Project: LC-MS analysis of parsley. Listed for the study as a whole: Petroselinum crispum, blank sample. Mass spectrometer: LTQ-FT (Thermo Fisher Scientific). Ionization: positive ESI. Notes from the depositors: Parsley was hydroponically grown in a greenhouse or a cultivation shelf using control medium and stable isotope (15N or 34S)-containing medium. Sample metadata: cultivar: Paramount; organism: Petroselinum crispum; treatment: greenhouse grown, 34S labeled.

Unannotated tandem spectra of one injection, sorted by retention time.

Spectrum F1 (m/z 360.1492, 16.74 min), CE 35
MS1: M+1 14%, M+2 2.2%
pic 126.9785 / 3 | pic 145.0446 / 2 | pic 163.0918 / 3 | pic 180.0676 / 6 | pic 198.1449 / 6
pic 258.9794 / 3 | pic 288.8867 / 14 | pic 299.1599 / 4 | pic 299.8505 / 2 | pic 306.1682 / 5
pic 306.9734 / 11 | pic 323.2236 / 4 | pic 324.1998 / 18 | pic 324.8875 / 100 | pic 341.3938 / 22
pic 342.1516 / 12 | pic 342.9088 / 83

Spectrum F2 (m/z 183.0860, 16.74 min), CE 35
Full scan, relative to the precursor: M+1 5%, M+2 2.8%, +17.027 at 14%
pic 68.9277 / 4 | pic 98.9911 / 3 | pic 110.9931 / 3 | pic 129.0096 / 11 | pic 142.0197 / 5
pic 146.9756 / 62 | pic 164.9437 / 100

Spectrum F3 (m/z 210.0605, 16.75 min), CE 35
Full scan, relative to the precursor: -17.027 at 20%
pic 174.8280 / 5 | pic 192.8421 / 100

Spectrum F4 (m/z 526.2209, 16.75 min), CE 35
pic 165.9641 / 15 | pic 274.1257 / 58 | pic 310.1286 / 23 | pic 334.1016 / 33 | pic 350.1521 / 25
pic 357.9720 / 23 | pic 364.3590 / 25 | pic 365.1118 / 38 | pic 428.1960 / 100 | pic 434.0948 / 23
pic 464.1649 / 66 | pic 507.5375 / 31 | pic 508.3764 / 77

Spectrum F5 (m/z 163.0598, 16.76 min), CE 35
pic 89.0159 / 3 | pic 102.9845 / 3 | pic 106.9874 / 22 | pic 114.9012 / 5 | pic 116.9128 / 100
pic 121.0494 / 6 | pic 126.9697 / 6 | pic 134.8952 / 31 | pic 144.9958 / 38

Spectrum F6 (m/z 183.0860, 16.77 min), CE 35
pic 68.8884 / 4 | pic 98.9989 / 3 | pic 111.0922 / 3 | pic 128.9489 / 11 | pic 141.8679 / 4
pic 146.9787 / 62 | pic 164.9368 / 100

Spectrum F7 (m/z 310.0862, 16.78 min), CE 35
pic 117.8948 / 3 | pic 145.9403 / 3 | pic 163.9784 / 24 | pic 180.9053 / 100 | pic 234.9781 / 18
pic 292.1500 / 8

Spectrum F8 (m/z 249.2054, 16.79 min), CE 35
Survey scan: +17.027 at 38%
pic 104.9402 / 3 | pic 114.8783 / 28 | pic 116.8955 / 13 | pic 126.9444 / 4 | pic 144.0667 / 3
pic 151.0721 / 3 | pic 158.8065 / 2 | pic 172.9991 / 100 | pic 174.9487 / 8 | pic 186.8706 / 4
pic 193.0673 / 4 | pic 203.0427 / 8 | pic 204.2068 / 3 | pic 205.0535 / 3 | pic 213.1325 / 2
pic 231.0423 / 60 | pic 232.1058 / 18

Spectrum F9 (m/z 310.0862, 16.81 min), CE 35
pic 117.9374 / 2 | pic 145.9597 / 2 | pic 163.9677 / 24 | pic 181.0570 / 100 | pic 235.0733 / 15
pic 292.1312 / 8

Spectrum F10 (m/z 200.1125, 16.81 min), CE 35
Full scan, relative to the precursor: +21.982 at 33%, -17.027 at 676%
pic 82.1177 / 4 | pic 83.0150 / 6 | pic 94.0201 / 3 | pic 107.0421 / 4 | pic 108.1329 / 7
pic 109.9899 / 4 | pic 112.0602 / 4 | pic 122.1298 / 9 | pic 127.9617 / 3 | pic 135.9582 / 4
pic 140.1255 / 3 | pic 147.1055 / 3 | pic 151.9194 / 14 | pic 154.0346 / 22 | pic 155.0595 / 3
pic 157.0253 / 4 | pic 158.8748 / 10 | pic 164.0826 / 9 | pic 172.0401 / 11 | pic 182.0283 / 100
pic 183.0337 / 74 | pic 191.0181 / 5

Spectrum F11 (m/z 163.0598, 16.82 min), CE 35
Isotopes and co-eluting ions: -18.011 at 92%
pic 84.9244 / 3 | pic 102.9962 / 4 | pic 106.9519 / 16 | pic 116.8882 / 100 | pic 120.9692 / 7
pic 127.0183 / 6 | pic 134.8669 / 36 | pic 145.0233 / 28

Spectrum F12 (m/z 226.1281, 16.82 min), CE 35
pic 162.9320 / 11 | pic 180.0139 / 4 | pic 190.8173 / 19 | pic 208.0300 / 49 | pic 208.7968 / 100

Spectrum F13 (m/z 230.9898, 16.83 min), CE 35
pic 113.9588 / 8 | pic 114.9424 / 4 | pic 127.0324 / 12 | pic 131.0078 / 4 | pic 139.0303 / 4
pic 139.9762 / 6 | pic 141.9738 / 13 | pic 143.0409 / 24 | pic 147.1517 / 4 | pic 167.9995 / 20
pic 168.9385 / 13 | pic 171.1313 / 13 | pic 172.1308 / 11 | pic 185.0124 / 52 | pic 186.9098 / 16
pic 189.2357 / 7 | pic 195.1312 / 7 | pic 199.1164 / 4 | pic 199.9256 / 4 | pic 202.9654 / 33
pic 213.0345 / 100 | pic 214.1239 / 18

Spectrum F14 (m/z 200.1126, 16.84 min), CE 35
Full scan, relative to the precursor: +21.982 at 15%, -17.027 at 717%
pic 82.9236 / 4 | pic 84.0364 / 7 | pic 95.9956 / 4 | pic 98.1341 / 6 | pic 99.9641 / 6
pic 107.9286 / 4 | pic 109.8544 / 4 | pic 121.8891 / 9 | pic 129.9196 / 4 | pic 133.9146 / 4
pic 136.0308 / 4 | pic 139.8242 / 8 | pic 141.1099 / 6 | pic 143.0395 / 4 | pic 152.0572 / 11
pic 154.1030 / 24 | pic 158.8698 / 11 | pic 163.9740 / 21 | pic 171.9935 / 13 | pic 181.9596 / 100
pic 183.0835 / 82 | pic 190.9402 / 10

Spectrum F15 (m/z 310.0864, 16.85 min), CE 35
pic 118.0434 / 3 | pic 146.0228 / 3 | pic 163.9814 / 25 | pic 181.0449 / 100 | pic 235.0868 / 16
pic 291.2918 / 2 | pic 292.1357 / 7 | pic 293.1128 / 2

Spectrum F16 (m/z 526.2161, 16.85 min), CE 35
pic 184.9166 / 14 | pic 283.8748 / 13 | pic 328.2240 / 11 | pic 363.1876 / 20 | pic 386.7689 / 16
pic 391.8849 / 100 | pic 398.0331 / 24 | pic 405.9404 / 16 | pic 427.8651 / 18 | pic 487.6795 / 22
pic 496.1823 / 25 | pic 508.4118 / 37 | pic 509.3741 / 62

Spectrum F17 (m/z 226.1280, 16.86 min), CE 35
pic 162.9216 / 11 | pic 180.1807 / 3 | pic 190.2220 / 3 | pic 190.9893 / 18 | pic 208.0099 / 58
pic 208.8143 / 100 | pic 210.0425 / 2

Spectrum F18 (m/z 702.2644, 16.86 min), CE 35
pic 405.7049 / 17 | pic 416.7576 / 16 | pic 447.1790 / 14 | pic 493.4769 / 22 | pic 512.2466 / 71
pic 536.1424 / 100 | pic 543.4957 / 17 | pic 568.0239 / 98 | pic 683.0488 / 21 | pic 684.1949 / 48

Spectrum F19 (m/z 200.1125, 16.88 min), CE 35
pic 68.9653 / 3 | pic 82.8706 / 8 | pic 84.0906 / 6 | pic 97.9523 / 4 | pic 100.1002 / 3
pic 110.0943 / 4 | pic 112.9278 / 3 | pic 117.1206 / 4 | pic 122.0262 / 3 | pic 126.0021 / 8
pic 128.9932 / 4 | pic 136.1142 / 3 | pic 140.0759 / 11 | pic 143.8449 / 4 | pic 151.9988 / 9
pic 154.0056 / 19 | pic 155.9187 / 4 | pic 158.0213 / 3 | pic 164.1085 / 7 | pic 172.1904 / 20
pic 182.0740 / 100 | pic 183.0658 / 72

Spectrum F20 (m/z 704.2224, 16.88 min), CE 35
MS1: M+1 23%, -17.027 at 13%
pic 213.1397 / 10 | pic 218.9615 / 52 | pic 251.0711 / 4 | pic 269.0541 / 12 | pic 272.9926 / 7
pic 287.0463 / 49 | pic 297.8144 / 4 | pic 322.2346 / 11 | pic 328.9407 / 6 | pic 347.1489 / 24
pic 361.9024 / 10 | pic 364.9679 / 100 | pic 414.8126 / 8 | pic 431.1369 / 9 | pic 451.1794 / 9
pic 505.1509 / 4 | pic 518.2819 / 10 | pic 520.9988 / 29 | pic 541.7441 / 5 | pic 569.7770 / 5
pic 632.2482 / 5 | pic 668.6907 / 5

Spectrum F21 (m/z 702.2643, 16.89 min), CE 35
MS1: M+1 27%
pic 289.0950 / 29 | pic 443.0446 / 12 | pic 446.9610 / 23 | pic 489.4883 / 18 | pic 499.0966 / 20
pic 534.8421 / 36 | pic 536.1536 / 100 | pic 570.2958 / 28

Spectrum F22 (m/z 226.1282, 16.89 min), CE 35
pic 162.8944 / 11 | pic 179.9690 / 4 | pic 190.9322 / 20 | pic 208.1181 / 78 | pic 208.8919 / 100

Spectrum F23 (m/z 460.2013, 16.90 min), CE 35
pic 144.9615 / 12 | pic 175.9686 / 15 | pic 221.8920 / 7 | pic 263.1348 / 23 | pic 280.0068 / 61
pic 287.9533 / 12 | pic 289.1414 / 20 | pic 291.1357 / 11 | pic 297.9919 / 100 | pic 306.8344 / 11
pic 326.1889 / 10 | pic 345.0525 / 8 | pic 363.1452 / 18 | pic 389.0887 / 8 | pic 407.1028 / 9
pic 413.9753 / 22 | pic 415.3262 / 25 | pic 424.9966 / 35 | pic 431.9100 / 11 | pic 441.4743 / 52
pic 442.4698 / 31 | pic 443.1568 / 23

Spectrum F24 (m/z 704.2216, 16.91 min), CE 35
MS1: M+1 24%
pic 219.0857 / 21 | pic 243.0486 / 4 | pic 250.9754 / 6 | pic 257.0454 / 5 | pic 261.0952 / 5
pic 272.9787 / 6 | pic 287.0405 / 20 | pic 305.0770 / 5 | pic 329.1789 / 6 | pic 347.1478 / 10
pic 364.9466 / 100 | pic 414.8023 / 15 | pic 428.4821 / 7 | pic 451.0411 / 17 | pic 521.0306 / 37
pic 539.0510 / 5 | pic 550.7776 / 4 | pic 569.2393 / 7 | pic 596.5962 / 4 | pic 614.8875 / 7
pic 650.6482 / 6 | pic 668.7836 / 12

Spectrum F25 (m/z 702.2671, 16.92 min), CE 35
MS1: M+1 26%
pic 244.8927 / 43 | pic 449.3209 / 18 | pic 530.2690 / 29 | pic 535.2352 / 100 | pic 553.2698 / 32
pic 568.0195 / 29 | pic 580.2631 / 70 | pic 658.3831 / 21 | pic 684.2191 / 29

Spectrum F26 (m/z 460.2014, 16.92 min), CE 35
pic 177.9644 / 14 | pic 221.1339 / 15 | pic 232.0191 / 19 | pic 246.7409 / 19 | pic 261.1106 / 20
pic 263.2271 / 15 | pic 279.7380 / 55 | pic 296.7805 / 19 | pic 298.2936 / 40 | pic 310.3630 / 37
pic 324.8472 / 59 | pic 342.6884 / 25 | pic 360.8170 / 15 | pic 362.0245 / 28 | pic 393.0064 / 21
pic 407.2871 / 17 | pic 415.1490 / 100 | pic 416.2865 / 25 | pic 420.8858 / 18 | pic 424.4542 / 31
pic 425.1635 / 13 | pic 442.3826 / 54

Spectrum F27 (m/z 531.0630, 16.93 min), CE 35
pic 249.0057 / 4 | pic 277.0588 / 21 | pic 288.9077 / 6 | pic 306.8952 / 31 | pic 308.9973 / 5
pic 336.8098 / 10 | pic 351.1091 / 4 | pic 355.0255 / 3 | pic 369.0173 / 20 | pic 394.8406 / 3
pic 395.8536 / 2 | pic 397.0004 / 100 | pic 413.0073 / 2 | pic 513.0624 / 3

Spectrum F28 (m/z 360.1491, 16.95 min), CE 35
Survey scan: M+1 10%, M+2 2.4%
pic 163.1960 / 6 | pic 180.1353 / 5 | pic 181.1876 / 22 | pic 192.8501 / 7 | pic 211.0681 / 5
pic 226.8893 / 14 | pic 249.3092 / 5 | pic 270.7824 / 13 | pic 280.1365 / 5 | pic 280.7822 / 5
pic 290.0884 / 24 | pic 298.8705 / 22 | pic 307.3765 / 7 | pic 308.2916 / 5 | pic 314.0391 / 6
pic 314.7200 / 11 | pic 317.0977 / 14 | pic 325.1208 / 60 | pic 325.9459 / 100 | pic 333.9404 / 8
pic 343.1828 / 88 | pic 343.9205 / 74

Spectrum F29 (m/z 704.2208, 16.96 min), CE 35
pic 208.8722 / 4 | pic 219.0703 / 100 | pic 287.1975 / 34 | pic 329.1106 / 41 | pic 347.0733 / 48
pic 365.0335 / 93 | pic 370.8059 / 7 | pic 450.7628 / 36 | pic 474.3134 / 6 | pic 474.9260 / 4
pic 492.8197 / 7 | pic 496.0137 / 4 | pic 510.9660 / 5 | pic 520.9252 / 39 | pic 528.9117 / 5
pic 552.7820 / 7 | pic 564.2232 / 5 | pic 570.0048 / 21 | pic 597.4174 / 7 | pic 632.6852 / 10
pic 650.6232 / 16 | pic 684.8750 / 5

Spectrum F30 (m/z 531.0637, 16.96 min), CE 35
pic 248.9774 / 3 | pic 277.0706 / 26 | pic 306.8605 / 29 | pic 309.0182 / 4 | pic 337.0233 / 9
pic 351.1053 / 8 | pic 369.0901 / 14 | pic 397.0086 / 100

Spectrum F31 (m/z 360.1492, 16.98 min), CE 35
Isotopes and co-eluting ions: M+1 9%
pic 144.9310 / 2 | pic 173.1694 / 3 | pic 197.0653 / 2 | pic 198.0114 / 3 | pic 199.0056 / 10
pic 244.7671 / 3 | pic 260.1070 / 7 | pic 265.1065 / 3 | pic 270.9273 / 29 | pic 276.3151 / 3
pic 289.0371 / 9 | pic 290.1776 / 8 | pic 291.0220 / 4 | pic 294.3231 / 5 | pic 301.3479 / 6
pic 307.8831 / 16 | pic 314.9422 / 10 | pic 317.0829 / 20 | pic 324.8531 / 15 | pic 325.8696 / 100
pic 342.9593 / 73 | pic 343.9511 / 59

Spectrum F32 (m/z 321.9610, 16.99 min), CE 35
pic 277.9668 / 100

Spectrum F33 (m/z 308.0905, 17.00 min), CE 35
pic 143.9847 / 2 | pic 162.0460 / 24 | pic 178.9539 / 100 | pic 233.0799 / 15 | pic 290.0716 / 13
pic 291.1216 / 2

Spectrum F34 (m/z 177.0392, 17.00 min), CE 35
pic 94.9787 / 5 | pic 128.9785 / 8 | pic 140.8668 / 100 | pic 148.9117 / 3 | pic 158.9705 / 6

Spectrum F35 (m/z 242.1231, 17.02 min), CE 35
pic 83.9977 / 27 | pic 85.0648 / 4 | pic 126.0765 / 5 | pic 128.0579 / 31 | pic 129.1083 / 6
pic 144.0542 / 17 | pic 145.1184 / 6 | pic 168.1076 / 3 | pic 169.0710 / 3 | pic 176.9529 / 17
pic 183.0964 / 20 | pic 188.8987 / 5 | pic 196.0542 / 100 | pic 197.0980 / 23 | pic 200.0941 / 3
pic 200.9349 / 7 | pic 205.1334 / 3 | pic 213.2484 / 6 | pic 214.1088 / 5 | pic 224.0092 / 80
pic 225.0188 / 38 | pic 232.7387 / 4

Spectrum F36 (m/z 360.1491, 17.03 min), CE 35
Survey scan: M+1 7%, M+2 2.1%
pic 127.0672 / 4 | pic 144.8689 / 9 | pic 163.9393 / 3 | pic 199.1476 / 5 | pic 211.1181 / 12
pic 225.1530 / 5 | pic 244.9746 / 7 | pic 271.0172 / 10 | pic 272.8094 / 5 | pic 277.8370 / 7
pic 286.8472 / 6 | pic 289.2845 / 6 | pic 290.0995 / 14 | pic 298.3458 / 8 | pic 301.2480 / 4
pic 307.9954 / 4 | pic 317.1744 / 28 | pic 325.0405 / 31 | pic 325.8925 / 100 | pic 341.0832 / 9
pic 343.0282 / 78 | pic 343.9640 / 96

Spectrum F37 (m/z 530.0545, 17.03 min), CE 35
pic 189.2078 / 8 | pic 202.9933 / 6 | pic 248.3059 / 6 | pic 306.0471 / 10 | pic 308.0454 / 15
pic 321.1328 / 16 | pic 331.3860 / 12 | pic 335.1377 / 26 | pic 359.2112 / 7 | pic 368.2236 / 16
pic 376.1337 / 22 | pic 376.8224 / 23 | pic 394.6891 / 26 | pic 395.3631 / 12 | pic 396.2629 / 13
pic 398.0305 / 10 | pic 413.1560 / 100 | pic 469.2225 / 6 | pic 471.3545 / 13 | pic 483.4283 / 10
pic 487.7619 / 7 | pic 512.1873 / 10

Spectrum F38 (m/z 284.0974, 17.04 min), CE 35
pic 83.0577 / 3 | pic 95.0347 / 7 | pic 96.9130 / 5 | pic 104.9458 / 19 | pic 107.0947 / 3
pic 126.9519 / 5 | pic 135.1662 / 6 | pic 137.1651 / 4 | pic 149.0348 / 4 | pic 149.9429 / 3
pic 167.0993 / 4 | pic 177.1889 / 3 | pic 191.0922 / 3 | pic 228.1335 / 3 | pic 231.0283 / 27
pic 241.9498 / 7 | pic 247.1395 / 18 | pic 248.1564 / 47 | pic 249.0478 / 100 | pic 255.1402 / 4
pic 266.1534 / 34 | pic 270.1660 / 22

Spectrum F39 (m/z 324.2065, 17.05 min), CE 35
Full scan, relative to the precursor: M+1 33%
pic 212.0941 / 3 | pic 268.1370 / 100

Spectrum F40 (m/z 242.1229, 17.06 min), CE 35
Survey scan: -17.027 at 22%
pic 83.9977 / 20 | pic 128.1147 / 25 | pic 129.0574 / 8 | pic 143.9379 / 23 | pic 145.0857 / 6
pic 153.8935 / 6 | pic 158.0046 / 4 | pic 168.1069 / 4 | pic 173.0404 / 4 | pic 177.0350 / 20
pic 181.9289 / 4 | pic 183.0321 / 31 | pic 188.8626 / 10 | pic 196.0042 / 92 | pic 197.0826 / 55
pic 200.9539 / 3 | pic 206.0562 / 5 | pic 206.9573 / 5 | pic 213.2550 / 7 | pic 214.1665 / 3
pic 223.9964 / 100 | pic 225.0071 / 91

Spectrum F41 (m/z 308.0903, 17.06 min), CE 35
pic 144.0071 / 3 | pic 161.9370 / 25 | pic 178.9732 / 100 | pic 232.9609 / 17 | pic 290.0118 / 14
pic 291.2118 / 2

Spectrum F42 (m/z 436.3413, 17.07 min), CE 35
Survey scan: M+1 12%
pic 149.0449 / 4 | pic 210.0807 / 3 | pic 260.2798 / 3 | pic 307.0456 / 7 | pic 390.9978 / 100
pic 400.1012 / 3 | pic 418.9622 / 6

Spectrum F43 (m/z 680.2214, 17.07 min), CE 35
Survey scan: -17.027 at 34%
pic 211.1161 / 22 | pic 286.8842 / 14 | pic 291.0400 / 10 | pic 298.8625 / 73 | pic 306.9632 / 48
pic 313.1353 / 18 | pic 322.1539 / 19 | pic 322.8492 / 21 | pic 341.0952 / 15 | pic 364.7769 / 100
pic 428.2900 / 27 | pic 452.9346 / 14 | pic 454.8919 / 16 | pic 470.8330 / 22 | pic 477.4860 / 21
pic 478.6739 / 17 | pic 496.4465 / 22 | pic 619.8663 / 12 | pic 644.1860 / 27 | pic 645.0412 / 24
pic 662.0174 / 17 | pic 662.7662 / 46

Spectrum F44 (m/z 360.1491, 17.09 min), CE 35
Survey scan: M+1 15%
pic 127.0772 / 5 | pic 144.9612 / 3 | pic 180.0962 / 3 | pic 198.1604 / 7 | pic 276.8597 / 3
pic 288.7961 / 9 | pic 306.8378 / 9 | pic 324.6773 / 100 | pic 342.6590 / 76

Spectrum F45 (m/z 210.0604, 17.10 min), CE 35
pic 174.9904 / 5 | pic 192.8649 / 100

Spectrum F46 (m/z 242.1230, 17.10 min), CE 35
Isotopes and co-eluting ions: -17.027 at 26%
pic 79.9356 / 4 | pic 83.9930 / 24 | pic 128.0925 / 31 | pic 129.1318 / 5 | pic 144.0452 / 10
pic 145.0734 / 3 | pic 158.0160 / 4 | pic 169.1268 / 4 | pic 177.0433 / 19 | pic 182.0212 / 4
pic 183.0160 / 31 | pic 189.0042 / 4 | pic 196.0707 / 78 | pic 197.0300 / 36 | pic 198.1410 / 9
pic 201.0512 / 3 | pic 206.0548 / 5 | pic 207.0174 / 11 | pic 214.2081 / 10 | pic 223.1264 / 5
pic 224.1225 / 100 | pic 225.0436 / 43

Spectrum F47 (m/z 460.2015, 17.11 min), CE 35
pic 132.9872 / 14 | pic 177.2100 / 11 | pic 208.1308 / 15 | pic 227.1410 / 14 | pic 230.8822 / 16
pic 264.9615 / 13 | pic 270.8883 / 15 | pic 280.0621 / 41 | pic 288.7184 / 12 | pic 298.1459 / 100
pic 310.2632 / 42 | pic 324.8782 / 25 | pic 362.2574 / 15 | pic 370.0570 / 18 | pic 371.1945 / 33
pic 379.2716 / 29 | pic 414.3817 / 19 | pic 415.3038 / 46 | pic 416.1900 / 39 | pic 419.2191 / 21
pic 442.2975 / 20 | pic 443.2777 / 25

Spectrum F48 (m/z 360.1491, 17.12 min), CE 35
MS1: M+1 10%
pic 127.0133 / 3 | pic 144.9043 / 4 | pic 163.0255 / 3 | pic 180.0030 / 8 | pic 180.9890 / 2
pic 198.1231 / 9 | pic 258.9229 / 2 | pic 276.7166 / 6 | pic 289.0104 / 12 | pic 296.2537 / 2
pic 297.2566 / 3 | pic 306.2826 / 3 | pic 306.9519 / 15 | pic 315.6725 / 3 | pic 323.0751 / 2
pic 324.1569 / 27 | pic 324.9212 / 87 | pic 341.3060 / 29 | pic 342.7684 / 100

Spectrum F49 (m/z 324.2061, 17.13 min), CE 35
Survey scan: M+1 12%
pic 212.0664 / 4 | pic 268.1786 / 100 | pic 306.0004 / 3

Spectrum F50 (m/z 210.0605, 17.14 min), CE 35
pic 174.9215 / 5 | pic 192.8368 / 100

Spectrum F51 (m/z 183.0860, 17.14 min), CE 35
pic 60.0416 / 7 | pic 85.9855 / 40 | pic 111.8796 / 4 | pic 114.0815 / 3 | pic 124.9334 / 19
pic 129.9348 / 6 | pic 138.0076 / 7 | pic 139.9729 / 7 | pic 141.8458 / 6 | pic 147.8930 / 31
pic 156.1446 / 10 | pic 160.9025 / 9 | pic 165.9561 / 100 | pic 166.9824 / 5 | pic 174.8237 / 3

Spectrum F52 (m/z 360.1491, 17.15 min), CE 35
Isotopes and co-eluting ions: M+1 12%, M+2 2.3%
pic 126.9512 / 6 | pic 163.0175 / 6 | pic 179.8537 / 6 | pic 198.1472 / 9 | pic 288.8667 / 14
pic 299.3191 / 7 | pic 306.2528 / 3 | pic 306.8595 / 5 | pic 315.2130 / 5 | pic 324.7425 / 100
pic 341.3862 / 31 | pic 342.7950 / 80

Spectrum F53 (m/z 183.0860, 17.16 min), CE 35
pic 68.8936 / 4 | pic 99.0027 / 3 | pic 110.9429 / 3 | pic 128.9885 / 11 | pic 141.8858 / 6
pic 146.9743 / 62 | pic 164.9632 / 100

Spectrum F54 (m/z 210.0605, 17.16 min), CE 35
pic 174.7670 / 6 | pic 192.8811 / 100

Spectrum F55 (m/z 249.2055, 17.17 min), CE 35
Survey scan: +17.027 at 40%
pic 100.9712 / 5 | pic 114.9554 / 30 | pic 116.8762 / 12 | pic 123.0518 / 3 | pic 144.0111 / 3
pic 173.0245 / 100 | pic 174.9737 / 6 | pic 187.0451 / 3 | pic 193.1862 / 3 | pic 204.0409 / 2
pic 205.0339 / 4 | pic 221.0497 / 3 | pic 231.0582 / 38 | pic 232.0075 / 8

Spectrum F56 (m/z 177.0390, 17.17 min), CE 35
pic 94.9703 / 5 | pic 128.9704 / 8 | pic 140.8717 / 100 | pic 148.9889 / 3

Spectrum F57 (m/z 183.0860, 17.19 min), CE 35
pic 68.9794 / 4 | pic 98.9807 / 3 | pic 110.9908 / 4 | pic 128.9215 / 11 | pic 141.9027 / 7
pic 146.9648 / 62 | pic 164.9302 / 100

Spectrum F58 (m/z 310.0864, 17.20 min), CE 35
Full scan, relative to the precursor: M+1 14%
pic 145.9007 / 3 | pic 164.0153 / 25 | pic 180.9537 / 100 | pic 235.0547 / 17 | pic 292.0121 / 8
pic 293.0876 / 2

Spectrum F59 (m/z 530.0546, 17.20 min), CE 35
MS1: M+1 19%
pic 234.0348 / 7 | pic 275.1916 / 9 | pic 279.0137 / 7 | pic 291.1788 / 16 | pic 305.0898 / 11
pic 322.0541 / 9 | pic 324.1497 / 47 | pic 335.8884 / 8 | pic 350.3116 / 9 | pic 353.1008 / 11
pic 354.1795 / 19 | pic 359.2621 / 8 | pic 367.9399 / 22 | pic 376.6929 / 28 | pic 395.1472 / 31
pic 396.0818 / 59 | pic 403.2524 / 10 | pic 412.9639 / 100 | pic 486.0622 / 17 | pic 511.5686 / 22
pic 512.6838 / 15 | pic 513.3437 / 7

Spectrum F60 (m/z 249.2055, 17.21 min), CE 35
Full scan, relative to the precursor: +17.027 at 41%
pic 100.9740 / 6 | pic 114.9539 / 31 | pic 116.9549 / 13 | pic 126.8291 / 2 | pic 158.9959 / 3
pic 172.9238 / 100 | pic 174.9678 / 11 | pic 187.0651 / 3 | pic 191.1738 / 2 | pic 193.0926 / 5
pic 203.0856 / 6 | pic 204.9373 / 3 | pic 212.9882 / 6 | pic 221.2704 / 2 | pic 231.0396 / 37
pic 232.1142 / 11

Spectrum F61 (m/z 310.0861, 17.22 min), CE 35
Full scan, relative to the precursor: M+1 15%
pic 146.0330 / 2 | pic 163.9618 / 27 | pic 180.9702 / 100 | pic 235.1224 / 18 | pic 292.0806 / 8
pic 293.0713 / 2

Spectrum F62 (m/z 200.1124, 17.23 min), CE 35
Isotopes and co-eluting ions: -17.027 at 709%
pic 70.0806 / 4 | pic 72.1024 / 7 | pic 80.9494 / 4 | pic 97.0945 / 11 | pic 101.9766 / 6
pic 111.9970 / 5 | pic 114.1073 / 6 | pic 116.0816 / 5 | pic 127.9997 / 7 | pic 128.9129 / 6
pic 130.0151 / 4 | pic 135.9709 / 4 | pic 140.1750 / 8 | pic 145.9340 / 3 | pic 152.0231 / 6
pic 154.1558 / 12 | pic 159.0508 / 5 | pic 164.1384 / 14 | pic 170.9502 / 7 | pic 172.1925 / 19
pic 181.8619 / 84 | pic 183.0199 / 100

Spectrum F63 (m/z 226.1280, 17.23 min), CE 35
pic 162.8373 / 8 | pic 180.0904 / 4 | pic 184.8354 / 2 | pic 191.0522 / 15 | pic 207.9957 / 65
pic 208.8021 / 100 | pic 209.9638 / 2
